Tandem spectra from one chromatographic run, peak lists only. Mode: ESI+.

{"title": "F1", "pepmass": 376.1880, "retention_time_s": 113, "Mz": [84.0480, 125.0674, 136.0734, 141.1006, 153.1052, 165.0779, 181.0988, 182.9941, 183.1421, 188.1080, 217.0995, 227.1449, 229.1550, 230.1545, 239.1383, 240.1387, 247.1192, 294.1819, 295.1816, 312.1935, 313.1857, 315.1995], "h": [129, 155, 197, 98, 366, 96, 155, 96, 98, 132, 166, 146, 999, 253, 985, 160, 101, 242, 118, 841, 245, 101]}

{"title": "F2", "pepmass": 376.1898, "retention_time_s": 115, "Mz": [70.0665, 110.0663, 121.0338, 125.0698, 137.1091, 148.0463, 153.1006, 155.0838, 166.0490, 181.1007, 217.0986, 227.1395, 229.1546, 234.1343, 239.1389, 241.0806, 261.1262, 267.1314, 276.1690, 294.1853, 312.1931, 313.1980], "h": [105, 95, 100, 243, 80, 153, 226, 195, 85, 297, 114, 83, 799, 83, 860, 83, 83, 160, 117, 280, 999, 143]}

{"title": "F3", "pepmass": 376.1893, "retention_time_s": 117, "Mz": [70.0616, 124.0889, 125.0716, 153.0974, 155.0801, 156.0838, 181.0922, 182.0995, 183.0711, 185.0842, 227.1353, 229.1583, 230.1601, 239.1424, 267.1403, 271.0864, 278.1848, 294.1763, 295.1700, 296.0906, 312.1953, 313.1936], "h": [111, 105, 432, 259, 203, 132, 194, 113, 167, 111, 122, 772, 140, 391, 154, 100, 100, 105, 165, 124, 999, 178]}

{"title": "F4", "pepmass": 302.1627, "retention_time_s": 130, "Mz": [70.0646, 72.0801, 84.0446, 86.0465, 91.0541, 119.0500, 123.0897, 129.1015, 130.0448, 136.0744, 137.0790, 147.0737, 169.1335, 170.1392, 188.0905, 197.1297, 227.1037, 233.1324, 244.1299, 245.1320, 261.1263, 278.1421], "h": [627, 211, 228, 93, 160, 110, 96, 107, 104, 999, 104, 186, 779, 211, 93, 599, 400, 411, 152, 135, 107, 115]}

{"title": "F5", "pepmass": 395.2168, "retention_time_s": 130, "Mz": [70.0659, 110.0737, 120.0762, 155.0916, 176.0818, 199.1044, 209.1023, 212.1643, 217.1178, 221.1017, 229.1524, 235.1131, 245.1144, 248.1139, 249.0982, 266.1250, 267.1256, 300.1405, 323.1937, 339.2041, 346.1504, 363.1713], "h": [115, 999, 74, 404, 80, 139, 135, 111, 355, 92, 113, 117, 121, 146, 361, 437, 121, 189, 98, 115, 82, 172]}

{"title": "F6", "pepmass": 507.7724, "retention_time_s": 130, "Mz": [70.0693, 110.0672, 155.0911, 181.0974, 191.0828, 209.0944, 217.1194, 218.1254, 235.1229, 237.1208, 261.1255, 266.1309, 314.1758, 328.1897, 345.1734, 346.1475, 347.1528, 363.1755, 447.2137, 473.2241, 474.2097, 491.2385], "h": [176, 227, 303, 301, 390, 240, 999, 181, 392, 242, 176, 428, 922, 189, 240, 242, 181, 502, 161, 186, 387, 178]}

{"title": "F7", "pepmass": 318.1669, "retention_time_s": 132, "Mz": [70.0670, 84.0800, 120.0826, 125.0743, 129.1027, 130.0681, 147.1140, 153.0992, 182.0579, 199.1179, 203.1135, 217.1336, 218.1295, 226.1507, 227.1191, 228.1248, 244.1664, 245.1697, 253.2855, 255.1167, 300.1708, 301.1687], "h": [195, 224, 287, 124, 276, 138, 129, 339, 156, 82, 113, 84, 79, 149, 653, 151, 192, 93, 72, 230, 999, 228]}

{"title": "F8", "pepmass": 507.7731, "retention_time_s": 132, "Mz": [110.0736, 138.0660, 181.0993, 191.0836, 208.1120, 209.0912, 211.1452, 217.1196, 218.1248, 235.1203, 237.1182, 249.0995, 266.1247, 314.1723, 315.1736, 328.1803, 345.1722, 346.1556, 363.1787, 446.2168, 474.2123, 491.2346], "h": [247, 105, 133, 278, 106, 122, 152, 999, 128, 170, 240, 149, 357, 942, 225, 281, 269, 273, 373, 110, 278, 151]}

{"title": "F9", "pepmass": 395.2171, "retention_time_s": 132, "Mz": [70.0654, 110.0724, 155.0938, 168.1004, 178.1309, 181.1006, 183.1469, 199.1073, 205.1125, 207.1219, 208.1154, 217.1186, 249.1000, 250.0981, 266.1293, 267.1302, 315.1703, 328.1550, 339.1981, 340.1998, 346.1557, 363.1752], "h": [195, 448, 645, 82, 138, 155, 165, 239, 115, 92, 128, 484, 289, 109, 999, 149, 84, 119, 178, 163, 86, 136]}

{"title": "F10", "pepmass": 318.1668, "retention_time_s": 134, "Mz": [70.0695, 84.0762, 102.0951, 116.0720, 120.0841, 125.0754, 130.0715, 131.0612, 135.0919, 147.1104, 153.1026, 158.0596, 173.0956, 181.0961, 186.0967, 217.1320, 226.1584, 227.1181, 244.1669, 300.1707, 301.1735, 316.2083], "h": [75, 68, 59, 107, 190, 74, 146, 99, 90, 59, 169, 71, 60, 305, 72, 188, 83, 754, 330, 999, 178, 59]}

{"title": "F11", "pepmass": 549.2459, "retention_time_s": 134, "Mz": [72.0845, 84.0462, 130.0524, 136.0737, 139.0491, 147.0803, 169.0937, 183.1491, 211.1449, 214.1471, 216.1104, 229.1540, 244.1285, 245.0928, 257.1042, 261.1263, 341.1296, 354.1306, 357.1478, 476.1370, 532.2050, 547.2565], "h": [45, 55, 45, 47, 44, 53, 54, 145, 252, 45, 68, 228, 999, 50, 54, 50, 45, 64, 47, 62, 49, 88]}

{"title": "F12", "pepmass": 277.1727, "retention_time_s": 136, "Mz": [70.0653, 71.0680, 84.0445, 86.0965, 98.0630, 130.0550, 147.0765, 151.0604, 153.1514, 165.1422, 169.1342, 181.0989, 183.1488, 194.1343, 197.1309, 198.1255, 211.1434, 212.1402, 227.1059, 244.1313, 264.2136, 265.2103], "h": [314, 109, 164, 193, 276, 106, 302, 66, 77, 95, 256, 112, 999, 118, 90, 99, 643, 109, 210, 182, 66, 130]}

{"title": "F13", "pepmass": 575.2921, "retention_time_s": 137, "Mz": [70.0656, 120.0814, 216.0976, 217.1332, 218.1368, 226.1178, 227.1187, 234.1082, 244.1264, 245.1263, 246.1242, 304.2001, 314.1425, 323.1766, 331.1620, 333.1009, 351.1963, 428.2088, 429.2149, 447.2562, 448.2610, 530.2991], "h": [81, 397, 101, 602, 185, 250, 74, 81, 116, 255, 134, 89, 117, 189, 164, 71, 78, 999, 66, 142, 104, 109]}

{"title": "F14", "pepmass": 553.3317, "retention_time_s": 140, "Mz": [86.0997, 147.0753, 169.1316, 183.1500, 184.1023, 197.1274, 211.1470, 212.1013, 220.1483, 227.1085, 229.1534, 230.1160, 244.1293, 245.1285, 310.2061, 324.1913, 325.1880, 343.1865, 357.9422, 396.4800, 440.2545, 441.2484], "h": [32, 34, 32, 132, 36, 34, 154, 57, 29, 35, 139, 172, 999, 95, 39, 25, 53, 31, 30, 25, 31, 71]}

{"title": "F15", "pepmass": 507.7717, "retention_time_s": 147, "Mz": [110.0692, 181.0958, 197.1267, 217.1142, 227.1196, 237.1109, 245.1017, 255.1107, 263.1378, 266.1328, 267.1183, 314.1721, 328.1755, 329.1530, 337.1842, 345.1666, 346.1489, 363.1816, 392.1581, 473.2364, 474.2097, 476.2672], "h": [241, 496, 259, 999, 306, 255, 335, 357, 427, 284, 233, 620, 514, 288, 339, 230, 197, 226, 299, 193, 321, 186]}

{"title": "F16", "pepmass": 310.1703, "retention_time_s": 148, "Mz": [70.0657, 84.0820, 103.0575, 104.0539, 120.0807, 121.0615, 126.0920, 129.1015, 130.0856, 147.1137, 148.1134, 170.0727, 181.1035, 199.1194, 217.1327, 218.1371, 226.1572, 227.1303, 244.1677, 245.1600, 249.1028, 300.1715], "h": [491, 176, 59, 80, 292, 60, 60, 207, 194, 581, 64, 62, 99, 83, 999, 161, 147, 62, 906, 162, 60, 233]}

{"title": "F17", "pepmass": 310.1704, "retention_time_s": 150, "Mz": [70.0640, 84.0792, 91.0542, 98.0629, 104.0529, 106.0523, 120.0811, 122.0948, 125.0675, 129.1036, 130.0884, 147.1146, 153.1071, 189.1411, 209.1251, 217.1336, 218.1321, 226.1534, 227.1411, 244.1650, 245.1594, 300.1751], "h": [459, 212, 60, 107, 381, 59, 297, 59, 81, 338, 252, 480, 66, 81, 64, 751, 105, 280, 97, 999, 107, 273]}

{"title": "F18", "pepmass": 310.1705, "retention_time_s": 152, "Mz": [70.0665, 84.0802, 93.0663, 104.0546, 120.0801, 125.0733, 129.1033, 130.0840, 147.1122, 153.1041, 176.0683, 181.0947, 199.1380, 209.1287, 217.1353, 218.1371, 226.1569, 227.1345, 244.1656, 245.1618, 300.1698, 301.1763], "h": [479, 310, 54, 289, 367, 55, 225, 288, 526, 63, 52, 112, 95, 70, 866, 150, 421, 106, 999, 242, 291, 64]}

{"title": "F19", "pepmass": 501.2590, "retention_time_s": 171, "Mz": [70.0675, 130.0666, 136.0747, 155.0815, 183.1505, 184.0740, 204.1416, 213.0874, 217.1342, 229.0965, 230.1143, 231.1152, 233.1292, 245.1286, 252.1354, 253.1400, 261.1251, 301.1898, 318.1469, 329.1881, 337.2206, 476.2531], "h": [194, 109, 328, 172, 430, 424, 99, 269, 612, 452, 999, 97, 284, 290, 209, 109, 282, 128, 221, 109, 259, 111]}

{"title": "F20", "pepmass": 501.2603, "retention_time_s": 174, "Mz": [70.0666, 136.0757, 155.0809, 183.1491, 204.1369, 213.0859, 217.1319, 230.1143, 231.1229, 233.1277, 234.1308, 240.1707, 245.1264, 252.1347, 261.1247, 301.1872, 329.1864, 337.2267, 365.2096, 390.1761, 476.2605, 484.2906], "h": [159, 138, 423, 358, 127, 237, 281, 999, 84, 255, 95, 138, 228, 234, 301, 172, 112, 218, 143, 75, 81, 86]}

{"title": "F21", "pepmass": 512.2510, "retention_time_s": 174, "Mz": [119.0509, 136.0745, 147.0447, 213.0805, 217.1331, 233.1294, 240.1650, 261.1246, 284.1451, 291.1765, 337.2250, 338.2338, 351.1728, 352.1790, 359.2051, 360.2045, 405.2114, 422.6894, 427.1963, 475.7182, 502.2688, 506.2701], "h": [141, 999, 113, 106, 677, 219, 106, 254, 153, 103, 191, 110, 106, 147, 257, 128, 150, 119, 113, 106, 106, 125]}

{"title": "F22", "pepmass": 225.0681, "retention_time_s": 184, "Mz": [84.0888, 128.0461, 129.0486, 152.0462, 152.9222, 153.0450, 171.0592, 179.0606, 180.0633, 181.0731, 196.0867, 197.0724, 198.0743, 207.0539, 208.0577, 225.0690], "h": [24, 26, 29, 52, 29, 51, 48, 999, 189, 46, 47, 62, 34, 547, 82, 114]}

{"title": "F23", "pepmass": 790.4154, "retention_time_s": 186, "Mz": [120.0813, 127.0838, 155.0775, 217.1382, 229.1544, 233.1234, 234.1329, 245.1269, 252.1321, 261.1225, 270.1416, 286.1746, 383.2268, 384.2332, 390.1788, 408.1884, 505.2375, 530.2996, 544.2534, 562.2675, 627.3406, 790.4150], "h": [61, 48, 53, 94, 574, 211, 54, 124, 65, 149, 50, 200, 999, 189, 78, 120, 68, 104, 49, 58, 84, 232]}

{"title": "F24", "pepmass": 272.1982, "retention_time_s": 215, "Mz": [103.0995, 116.0509, 145.0965, 147.0602, 158.0567, 159.0672, 160.0686, 168.0834, 172.0784, 173.0866, 175.0629, 176.0933, 184.0752, 185.0832, 186.1125, 187.0951, 188.0728, 200.0700, 252.2006, 264.1520, 270.1822, 272.1984], "h": [84, 64, 76, 74, 82, 298, 158, 110, 130, 69, 74, 97, 398, 247, 82, 64, 89, 135, 69, 74, 313, 999]}

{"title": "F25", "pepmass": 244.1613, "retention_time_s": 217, "Mz": [95.0501, 130.0663, 131.0495, 144.0379, 146.0645, 147.0754, 159.0668, 160.0742, 162.0456, 168.0914, 172.0787, 173.0779, 174.0601, 175.0609, 177.0416, 184.0769, 185.0865, 186.0644, 200.1125, 242.1594, 244.1650], "h": [70, 49, 59, 62, 83, 72, 617, 65, 70, 62, 284, 119, 57, 139, 49, 188, 219, 150, 106, 65, 999]}

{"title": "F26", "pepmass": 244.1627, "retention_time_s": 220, "Mz": [119.0500, 146.0628, 147.0640, 158.0576, 159.0680, 160.0663, 168.0833, 172.0753, 173.0739, 174.0667, 175.0637, 176.0678, 183.0542, 184.0819, 185.0833, 187.0340, 196.0757, 199.0682, 201.0697, 242.1492], "h": [73, 377, 93, 93, 999, 145, 73, 284, 50, 165, 443, 89, 109, 149, 175, 109, 63, 73, 73, 304]}

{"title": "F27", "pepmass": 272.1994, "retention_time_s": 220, "Mz": [144.0381, 159.0710, 160.0663, 162.0563, 172.0753, 173.0821, 175.0628, 177.0333, 182.0810, 183.0714, 184.0716, 185.0827, 186.0885, 188.0771, 196.0847, 198.0946, 200.1037, 214.1182, 215.1267, 223.1277, 270.1854, 272.1976], "h": [52, 386, 55, 45, 237, 57, 89, 52, 45, 43, 280, 80, 178, 53, 59, 73, 48, 59, 53, 36, 497, 999]}

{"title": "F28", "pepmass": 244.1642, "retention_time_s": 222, "Mz": [118.0646, 127.0528, 130.0664, 146.0612, 147.0756, 158.0647, 159.0699, 160.0689, 162.0563, 168.0834, 172.0773, 173.0763, 174.0644, 175.0626, 185.1152, 186.0797, 187.0515, 198.0892, 214.0997, 227.1254, 228.1352, 242.1554], "h": [70, 64, 48, 131, 55, 57, 999, 254, 64, 81, 123, 68, 55, 254, 77, 64, 81, 53, 61, 53, 70, 61]}

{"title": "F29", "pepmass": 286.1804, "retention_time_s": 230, "Mz": [143.0912, 158.0488, 159.0696, 161.0761, 172.0732, 174.0652, 175.0659, 176.0680, 183.0651, 184.0732, 186.0788, 188.0614, 189.0744, 198.0893, 199.0896, 200.1055, 212.1030, 242.9442, 260.9092, 270.1863, 271.1954, 286.1793], "h": [79, 99, 644, 135, 126, 119, 123, 148, 204, 317, 220, 112, 88, 343, 103, 85, 97, 79, 79, 999, 115, 691]}

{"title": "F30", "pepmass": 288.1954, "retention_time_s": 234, "Mz": [145.0495, 158.0584, 159.0649, 160.0722, 162.0561, 172.0756, 174.0792, 175.0634, 183.0656, 184.0737, 186.0888, 188.0684, 189.0704, 196.1086, 198.0895, 199.0939, 202.0910, 226.1269, 270.1844, 271.1881, 286.1782, 288.1971], "h": [128, 215, 519, 100, 112, 393, 106, 405, 199, 267, 159, 100, 90, 86, 159, 169, 229, 98, 596, 94, 632, 999]}

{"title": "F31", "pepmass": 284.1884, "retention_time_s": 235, "Mz": [116.0508, 129.0795, 130.0597, 144.0838, 146.0645, 158.0565, 159.0686, 160.0742, 161.0919, 172.0765, 173.0947, 175.0626, 184.0736, 185.0876, 186.0935, 188.0687, 189.0791, 198.0919, 199.1039, 211.0882, 240.1303, 281.0725], "h": [178, 196, 178, 178, 380, 221, 202, 202, 227, 521, 165, 337, 999, 165, 190, 374, 178, 784, 190, 165, 184, 178]}

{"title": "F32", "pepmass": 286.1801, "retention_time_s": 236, "Mz": [144.0461, 157.0968, 158.0637, 159.0681, 160.0748, 162.0531, 172.0749, 173.0857, 175.0646, 176.0709, 182.0986, 183.0647, 184.0753, 185.0822, 186.0618, 198.0899, 199.0866, 212.0972, 226.1170, 270.1944, 284.1976, 286.1819], "h": [61, 64, 182, 415, 61, 94, 243, 68, 195, 125, 102, 226, 473, 224, 106, 342, 97, 102, 99, 215, 61, 999]}

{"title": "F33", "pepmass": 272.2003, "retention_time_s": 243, "Mz": [128.0533, 130.0625, 146.0543, 147.0784, 159.0685, 160.0759, 161.0192, 168.0821, 172.0758, 173.0830, 175.0594, 176.0720, 184.0753, 185.0815, 186.0888, 188.0719, 198.0925, 199.0963, 214.1184, 235.9117, 270.1855, 272.2002], "h": [10, 10, 11, 10, 367, 73, 10, 30, 191, 42, 61, 13, 234, 106, 54, 13, 28, 19, 15, 12, 421, 999]}

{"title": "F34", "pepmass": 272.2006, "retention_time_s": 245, "Mz": [92.0602, 131.0767, 132.0466, 147.0661, 158.0585, 159.0679, 160.0734, 168.0789, 169.0846, 172.0758, 173.0797, 175.0612, 184.0755, 185.0831, 186.0878, 188.0667, 198.0927, 199.0901, 212.0989, 214.1219, 270.1852, 272.2023], "h": [15, 16, 17, 18, 33, 484, 77, 32, 21, 264, 75, 39, 267, 213, 40, 36, 39, 17, 19, 16, 636, 999]}

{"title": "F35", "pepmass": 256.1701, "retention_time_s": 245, "Mz": [118.0683, 130.0692, 144.0838, 159.0676, 160.0339, 162.0561, 167.9014, 172.0790, 175.0589, 182.0894, 184.0742, 185.0840, 186.0567, 187.0533, 188.0694, 195.1217, 198.9197, 200.0746, 201.0785, 242.1495, 252.9552, 256.1667], "h": [128, 195, 108, 383, 91, 161, 121, 276, 367, 101, 726, 188, 999, 192, 141, 104, 91, 111, 262, 118, 91, 269]}

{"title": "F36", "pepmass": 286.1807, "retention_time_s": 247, "Mz": [130.0654, 146.0574, 147.0664, 158.0611, 159.0673, 160.0730, 162.0587, 172.0772, 173.0781, 174.0563, 175.0606, 183.0681, 184.0763, 185.0807, 186.0849, 188.0743, 189.0750, 198.0912, 212.1060, 240.1355, 284.2001, 286.1800], "h": [86, 89, 132, 93, 586, 92, 210, 185, 76, 70, 308, 148, 337, 86, 114, 118, 90, 208, 123, 76, 71, 999]}

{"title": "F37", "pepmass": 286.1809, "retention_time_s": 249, "Mz": [144.0455, 147.0686, 158.0590, 159.0660, 160.0696, 162.0555, 172.0752, 173.0778, 175.0628, 176.0689, 183.0689, 184.0752, 185.0791, 186.0791, 188.0710, 198.0917, 201.0783, 202.0843, 210.0919, 212.1051, 284.2010, 286.1791], "h": [51, 107, 130, 299, 88, 293, 230, 60, 274, 50, 116, 376, 53, 140, 111, 335, 64, 77, 54, 84, 52, 999]}

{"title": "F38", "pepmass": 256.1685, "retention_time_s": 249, "Mz": [117.0553, 118.0713, 146.0601, 158.0586, 159.0707, 172.0796, 173.0862, 174.0490, 175.0632, 184.0751, 185.0861, 186.0565, 187.0608, 188.0725, 198.0919, 198.9239, 200.0621, 201.0832, 202.0758, 216.1109, 234.9378, 256.1688], "h": [96, 139, 173, 144, 572, 802, 269, 250, 821, 380, 96, 999, 159, 187, 216, 130, 192, 115, 154, 173, 101, 298]}

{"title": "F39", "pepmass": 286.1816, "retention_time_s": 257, "Mz": [146.0634, 147.0683, 158.0597, 159.0683, 160.0753, 162.0551, 172.0752, 174.0551, 175.0611, 176.0702, 183.0663, 184.0761, 185.0821, 186.0764, 188.0709, 198.0920, 199.0992, 212.1087, 226.1210, 240.1407, 284.2005, 286.1798], "h": [62, 65, 172, 462, 123, 180, 165, 77, 216, 90, 125, 361, 108, 40, 85, 450, 83, 125, 50, 80, 47, 999]}

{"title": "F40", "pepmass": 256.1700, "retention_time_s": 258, "Mz": [95.0562, 105.0369, 146.0539, 147.0698, 159.0688, 160.0715, 168.0747, 169.1010, 172.0739, 173.0862, 175.0602, 184.0760, 185.0829, 186.0570, 188.0674, 198.1120, 199.0947, 200.0738, 201.0849, 202.0909, 252.9496, 256.1698], "h": [92, 92, 134, 82, 733, 127, 77, 97, 581, 70, 649, 616, 199, 999, 353, 87, 65, 214, 112, 67, 70, 465]}

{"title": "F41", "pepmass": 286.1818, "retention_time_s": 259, "Mz": [130.0641, 144.0452, 146.0602, 158.0613, 159.0693, 160.0719, 162.0551, 172.0766, 173.0818, 174.0549, 175.0637, 183.0685, 184.0746, 185.0817, 186.0664, 188.0718, 198.0916, 199.0975, 212.1098, 240.1369, 284.2009, 286.1806], "h": [62, 53, 72, 113, 627, 63, 245, 189, 51, 88, 197, 104, 360, 106, 118, 118, 422, 70, 82, 63, 61, 999]}

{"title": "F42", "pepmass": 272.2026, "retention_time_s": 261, "Mz": [130.0656, 146.0645, 158.0639, 159.0691, 160.0727, 162.0556, 168.0806, 172.0766, 173.0821, 175.0640, 184.0765, 185.0833, 186.0898, 198.0932, 200.1039, 270.1868, 272.2028], "h": [11, 9, 12, 433, 48, 12, 33, 246, 37, 25, 323, 156, 69, 28, 11, 422, 999]}

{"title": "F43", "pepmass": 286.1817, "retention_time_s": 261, "Mz": [146.0583, 147.0671, 158.0633, 159.0696, 160.0738, 162.0552, 172.0768, 173.0809, 174.0533, 175.0643, 183.0688, 184.0759, 185.0803, 186.0660, 188.0707, 198.0913, 199.0960, 201.0783, 212.1076, 226.1260, 240.1389, 286.1822], "h": [69, 49, 86, 473, 64, 144, 195, 45, 46, 235, 115, 354, 107, 110, 70, 371, 95, 49, 52, 51, 84, 999]}

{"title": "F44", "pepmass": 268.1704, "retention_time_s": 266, "Mz": [120.0454, 158.0616, 159.0680, 160.0718, 168.0812, 172.0757, 173.0837, 184.0761, 185.0830, 186.0884, 198.0913, 199.0970], "h": [20, 21, 384, 41, 166, 239, 26, 999, 563, 147, 108, 23]}

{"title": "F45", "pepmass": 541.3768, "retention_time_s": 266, "Mz": [159.0840, 169.1262, 186.0938, 200.7625, 201.0245, 210.0895, 228.1159, 268.1595, 270.1870, 271.1878, 271.9269, 272.2003, 273.2031, 274.1822, 288.2025, 304.2510, 419.1844, 500.2302], "h": [40, 33, 50, 21, 26, 29, 28, 38, 989, 318, 24, 999, 168, 25, 40, 34, 21, 22]}

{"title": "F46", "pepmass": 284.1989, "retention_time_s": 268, "Mz": [146.0594, 158.0588, 159.0678, 160.0724, 162.0541, 172.0758, 173.0809, 174.0579, 175.0626, 176.0695, 183.0701, 184.0737, 185.0824, 186.0574, 188.0696, 196.0792, 198.0915, 199.0982, 212.1071, 226.1210, 240.1370, 284.1967], "h": [379, 200, 717, 173, 333, 554, 94, 101, 594, 140, 153, 999, 171, 490, 272, 130, 991, 113, 177, 88, 93, 435]}

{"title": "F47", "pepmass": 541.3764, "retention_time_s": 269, "Mz": [159.0698, 234.8357, 270.1857, 271.1881, 272.2011, 273.2011, 395.2487, 507.5117], "h": [33, 21, 999, 118, 793, 101, 23, 20]}

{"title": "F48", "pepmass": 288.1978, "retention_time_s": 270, "Mz": [146.0615, 147.0662, 158.0620, 159.0681, 160.0715, 162.0558, 172.0760, 173.0828, 175.0632, 176.0684, 183.0672, 184.0761, 185.0817, 186.0871, 188.0719, 189.0776, 198.0919, 199.0975, 240.1420, 270.1855, 286.1809, 288.1980], "h": [34, 34, 50, 333, 27, 136, 122, 31, 162, 37, 45, 118, 33, 115, 49, 20, 133, 28, 25, 30, 327, 999]}

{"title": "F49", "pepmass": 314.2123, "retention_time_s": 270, "Mz": [130.0709, 141.0170, 144.0303, 146.0568, 158.0565, 159.0626, 172.0732, 173.0780, 174.0502, 175.0611, 176.0738, 183.0694, 184.0766, 185.0776, 186.0935, 198.0889, 203.0537, 212.1082, 226.1272, 238.1196, 245.1039, 296.1938], "h": [297, 236, 277, 351, 587, 999, 466, 358, 419, 695, 270, 439, 763, 358, 486, 385, 277, 365, 236, 351, 256, 338]}

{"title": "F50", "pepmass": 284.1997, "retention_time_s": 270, "Mz": [146.0591, 156.0824, 158.0601, 159.0677, 160.0768, 162.0550, 172.0742, 174.0558, 175.0640, 176.0714, 183.0690, 184.0764, 185.0816, 186.0573, 187.0526, 188.0705, 198.0908, 202.0857, 212.1076, 226.1225, 240.1403, 284.2010], "h": [95, 94, 207, 468, 118, 153, 258, 134, 243, 68, 207, 611, 143, 222, 55, 178, 999, 62, 121, 123, 95, 198]}

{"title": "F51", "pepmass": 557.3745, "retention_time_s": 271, "Mz": [159.0678, 160.0742, 185.0776, 198.0923, 226.1176, 240.1402, 270.1832, 271.0647, 271.1881, 272.2029, 273.2036, 274.1902, 284.2372, 286.1810, 287.1856, 288.1943, 289.1027, 289.2014, 296.0898, 298.2624, 299.2178, 357.2183], "h": [49, 52, 108, 40, 30, 39, 987, 33, 154, 712, 188, 55, 36, 999, 156, 390, 47, 136, 66, 42, 65, 46]}

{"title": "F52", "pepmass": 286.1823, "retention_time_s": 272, "Mz": [146.0599, 156.0830, 158.0614, 159.0682, 160.0723, 162.0542, 172.0751, 174.0564, 175.0630, 176.0689, 183.0692, 184.0761, 185.0815, 186.0778, 188.0690, 198.0916, 199.0955, 202.0865, 212.1075, 240.1389, 284.1988, 286.1807], "h": [63, 60, 139, 659, 53, 221, 242, 57, 317, 87, 148, 419, 131, 97, 98, 442, 85, 48, 77, 84, 92, 999]}

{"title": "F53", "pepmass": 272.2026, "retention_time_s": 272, "Mz": [159.0688, 160.0717, 168.0822, 172.0760, 173.0811, 175.0639, 184.0768, 185.0827, 186.0898, 198.0906, 270.1862, 272.2022], "h": [310, 46, 42, 146, 41, 47, 216, 139, 63, 21, 463, 999]}

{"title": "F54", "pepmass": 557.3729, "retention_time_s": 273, "Mz": [174.0857, 184.0817, 185.0863, 186.0935, 198.0889, 212.1360, 268.1969, 270.1859, 271.1900, 272.2004, 273.2046, 284.2035, 285.2018, 286.1790, 287.1890, 288.1964, 298.2104, 300.1950, 362.4416, 392.1758, 426.8005], "h": [21, 21, 36, 29, 23, 26, 23, 999, 180, 663, 88, 51, 25, 544, 100, 301, 21, 32, 30, 34, 26]}

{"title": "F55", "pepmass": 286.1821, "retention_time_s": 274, "Mz": [146.0603, 158.0597, 159.0681, 160.0748, 162.0538, 172.0753, 173.0803, 174.0506, 175.0629, 176.0690, 183.0681, 184.0752, 185.0824, 188.0714, 198.0917, 199.0969, 200.1013, 212.1061, 226.1231, 240.1371, 284.1984, 286.1809], "h": [85, 111, 695, 93, 151, 242, 63, 54, 299, 83, 126, 329, 117, 118, 531, 120, 48, 57, 57, 88, 202, 999]}

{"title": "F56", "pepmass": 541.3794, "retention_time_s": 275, "Mz": [270.1847, 271.1881, 272.2015, 273.2023], "h": [999, 211, 814, 131]}

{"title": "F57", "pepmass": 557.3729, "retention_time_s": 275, "Mz": [159.0592, 184.0729, 221.9862, 270.1855, 271.1893, 272.2006, 273.2033, 283.2779, 284.1978, 284.9109, 285.1977, 286.1808, 287.1808, 288.1921, 289.2013, 543.3618], "h": [27, 29, 31, 685, 143, 999, 99, 22, 113, 22, 31, 542, 75, 205, 35, 31]}

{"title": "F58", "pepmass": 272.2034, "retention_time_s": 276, "Mz": [130.0654, 158.0598, 159.0689, 160.0724, 168.0810, 172.0762, 173.0801, 184.0764, 185.0825, 186.0893, 187.0926, 198.0915, 270.1868, 272.2025], "h": [10, 12, 470, 64, 47, 231, 56, 277, 160, 57, 11, 20, 430, 999]}

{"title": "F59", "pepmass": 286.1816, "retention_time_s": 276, "Mz": [146.0584, 156.0800, 158.0615, 159.0685, 160.0739, 162.0552, 172.0748, 173.0810, 174.0513, 175.0627, 176.0692, 183.0679, 184.0759, 185.0819, 186.0674, 188.0707, 198.0918, 199.0962, 212.1072, 240.1375, 284.2003, 286.1813], "h": [83, 45, 105, 575, 47, 159, 196, 43, 52, 442, 60, 115, 305, 83, 154, 178, 382, 87, 97, 72, 139, 999]}

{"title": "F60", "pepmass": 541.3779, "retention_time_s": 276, "Mz": [270.1850, 271.1898, 272.2017, 273.2035], "h": [690, 108, 999, 135]}

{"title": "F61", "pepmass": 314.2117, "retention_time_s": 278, "Mz": [130.0665, 146.0645, 158.0592, 159.0690, 160.0766, 162.0595, 172.0759, 173.0771, 175.0624, 184.0762, 185.0876, 186.0873, 188.0732, 198.0886, 202.0857, 210.0972, 216.1035, 230.1191, 272.1961, 296.2061, 312.1941, 314.2131], "h": [109, 58, 161, 539, 127, 88, 397, 61, 247, 255, 68, 158, 159, 145, 85, 54, 88, 61, 56, 85, 156, 999]}

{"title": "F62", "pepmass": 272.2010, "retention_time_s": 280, "Mz": [132.0734, 133.0568, 145.0615, 156.0780, 158.0699, 159.0703, 160.0713, 167.0688, 168.0792, 172.0770, 173.0851, 175.0630, 184.0766, 185.0821, 186.0714, 188.0731, 189.0794, 198.0949, 199.0956, 212.1088, 270.1871, 272.2016], "h": [10, 10, 10, 19, 28, 310, 38, 10, 19, 166, 46, 112, 113, 97, 17, 23, 16, 30, 10, 18, 270, 999]}

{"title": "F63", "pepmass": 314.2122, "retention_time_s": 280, "Mz": [146.0637, 158.0600, 159.0683, 160.0737, 172.0774, 173.0840, 174.0535, 175.0622, 176.0723, 183.0662, 184.0769, 186.0927, 188.0709, 198.0920, 200.1078, 202.0891, 212.1131, 216.1013, 225.1130, 296.2006, 312.1995, 314.2138], "h": [61, 139, 412, 113, 225, 66, 40, 179, 47, 64, 278, 63, 68, 56, 57, 48, 48, 79, 48, 119, 48, 999]}

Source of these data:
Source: Pseudomonas aeruginosa
MS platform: microTOF LC
Strain: PA14
Genotype: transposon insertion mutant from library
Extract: ethyl acetate/methanol
Title: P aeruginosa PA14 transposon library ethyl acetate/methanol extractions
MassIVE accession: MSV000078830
